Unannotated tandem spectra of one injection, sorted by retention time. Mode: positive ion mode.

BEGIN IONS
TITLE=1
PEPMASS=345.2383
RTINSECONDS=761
120.080 45
121.100 28
330.280 68
343.226 36
345.240 999
END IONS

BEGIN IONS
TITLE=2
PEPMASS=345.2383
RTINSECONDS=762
107.085 43
119.085 29
120.081 62
147.116 29
159.115 31
330.279 59
343.227 76
345.240 999
END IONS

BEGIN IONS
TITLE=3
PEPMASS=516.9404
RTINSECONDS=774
143.025 304
171.020 92
179.002 581
180.999 308
206.997 452
208.994 240
242.974 999
244.971 788
246.968 147
516.942 124
END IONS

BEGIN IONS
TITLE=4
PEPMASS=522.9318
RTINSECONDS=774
143.026 199
145.022 213
179.002 191
180.999 553
182.996 212
208.994 419
244.971 981
245.974 193
246.968 999
520.938 231
END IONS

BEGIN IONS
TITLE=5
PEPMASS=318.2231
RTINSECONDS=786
81.070 61
95.085 72
105.069 94
124.021 87
125.028 126
138.036 168
166.068 57
316.211 186
316.264 82
318.224 999
END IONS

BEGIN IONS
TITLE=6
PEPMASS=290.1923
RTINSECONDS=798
95.086 80
105.070 71
107.086 68
109.101 55
119.085 77
271.241 155
290.193 999
END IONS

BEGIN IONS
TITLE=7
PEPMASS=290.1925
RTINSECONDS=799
93.070 62
105.069 61
107.085 59
109.101 57
119.085 67
150.037 80
215.180 56
234.130 56
271.242 112
290.193 999
END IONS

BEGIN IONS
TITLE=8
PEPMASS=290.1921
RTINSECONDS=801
93.070 103
95.086 96
105.069 103
107.086 92
119.085 99
147.116 72
150.037 69
152.051 77
271.241 120
290.193 999
END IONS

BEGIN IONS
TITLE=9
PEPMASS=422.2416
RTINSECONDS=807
86.096 28
95.085 16
309.161 13
422.244 999
END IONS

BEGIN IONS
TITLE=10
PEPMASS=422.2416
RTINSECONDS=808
86.097 30
422.243 999
END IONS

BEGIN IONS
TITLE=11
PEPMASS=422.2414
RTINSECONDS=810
86.097 39
93.070 19
95.085 23
107.085 20
109.101 19
121.101 25
422.243 999
END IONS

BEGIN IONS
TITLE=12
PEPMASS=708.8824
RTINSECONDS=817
137.058 132
162.054 191
184.073 999
189.127 117
259.107 105
674.862 301
675.365 182
683.869 308
684.370 206
706.576 235
END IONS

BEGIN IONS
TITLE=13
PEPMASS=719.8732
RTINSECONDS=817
162.054 57
184.073 999
185.076 79
189.128 58
313.273 50
369.240 111
373.199 137
549.489 108
717.590 61
719.877 253
END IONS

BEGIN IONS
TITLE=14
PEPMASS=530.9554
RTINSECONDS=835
143.025 315
179.002 645
180.999 321
201.995 184
206.997 547
208.994 268
242.974 999
244.971 779
286.993 303
288.990 274
END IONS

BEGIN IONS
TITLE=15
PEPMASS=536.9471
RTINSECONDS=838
145.022 209
180.999 579
182.996 239
208.994 480
244.970 999
245.974 199
246.968 975
288.990 275
290.987 351
534.952 195
END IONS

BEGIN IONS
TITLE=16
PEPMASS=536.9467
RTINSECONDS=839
143.025 211
179.002 226
180.999 603
182.996 245
208.993 533
244.970 997
245.974 218
246.968 999
288.990 270
290.987 335
END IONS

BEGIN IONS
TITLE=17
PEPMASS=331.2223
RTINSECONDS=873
95.085 51
105.070 416
122.096 81
331.224 999
END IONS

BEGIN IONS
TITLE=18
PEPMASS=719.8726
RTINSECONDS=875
162.054 22
168.078 30
184.073 999
185.076 54
313.275 26
549.489 54
550.493 23
717.590 44
719.876 119
END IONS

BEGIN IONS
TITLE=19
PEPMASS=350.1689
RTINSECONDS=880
117.069 45
123.080 80
126.036 80
138.036 46
164.052 57
166.068 47
178.068 57
234.130 60
314.193 58
350.170 999
END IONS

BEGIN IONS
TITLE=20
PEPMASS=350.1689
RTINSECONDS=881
123.080 51
124.021 48
126.036 69
152.052 42
164.052 56
166.068 47
178.068 44
192.083 45
234.130 50
350.170 999
END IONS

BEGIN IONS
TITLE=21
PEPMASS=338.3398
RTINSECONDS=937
95.085 244
338.342 999
END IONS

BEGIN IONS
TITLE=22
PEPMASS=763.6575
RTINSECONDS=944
86.096 28
103.039 113
124.999 34
184.073 999
185.076 61
745.650 25
760.585 74
761.590 51
763.659 98
END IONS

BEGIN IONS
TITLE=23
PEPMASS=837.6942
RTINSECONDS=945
103.039 999
119.033 142
184.073 374
232.072 89
369.336 66
398.240 57
459.345 47
745.648 107
746.655 52
837.697 863
END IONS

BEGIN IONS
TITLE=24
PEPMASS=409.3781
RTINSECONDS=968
87.055 999
88.059 30
409.378 652
END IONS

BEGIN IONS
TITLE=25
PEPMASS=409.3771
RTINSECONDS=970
87.055 999
88.058 28
409.379 558
END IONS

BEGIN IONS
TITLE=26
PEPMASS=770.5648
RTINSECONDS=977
86.096 33
124.999 32
146.981 250
168.077 37
184.072 999
185.075 50
565.520 32
587.504 30
767.723 46
770.566 199
END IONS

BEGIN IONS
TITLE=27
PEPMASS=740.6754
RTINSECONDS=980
162.112 138
184.073 999
185.075 57
313.273 70
474.416 134
488.432 224
489.434 64
502.447 103
738.663 146
740.678 575
END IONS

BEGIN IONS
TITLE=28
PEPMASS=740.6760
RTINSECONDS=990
144.101 56
162.112 100
184.072 999
313.273 78
474.416 121
488.431 229
489.433 85
502.446 99
738.663 152
740.678 528
END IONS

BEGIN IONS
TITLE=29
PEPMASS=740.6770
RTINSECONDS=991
162.112 90
184.073 999
327.288 61
474.416 136
475.419 52
488.431 233
489.435 70
502.448 95
738.663 161
740.679 590
END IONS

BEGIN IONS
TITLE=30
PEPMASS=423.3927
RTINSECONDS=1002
87.055 999
184.073 51
423.394 829
END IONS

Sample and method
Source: Callyspongia (sponge)
This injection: extract: dichloromethane-methanol (1:1); material: frozen sponge tissue; method: C18 reversed phase, positive ESI, Bruker ImpactII Qq-TOF; setting: Solomon Islands
Title: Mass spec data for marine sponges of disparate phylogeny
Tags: Marine sponge, Natural products
Repository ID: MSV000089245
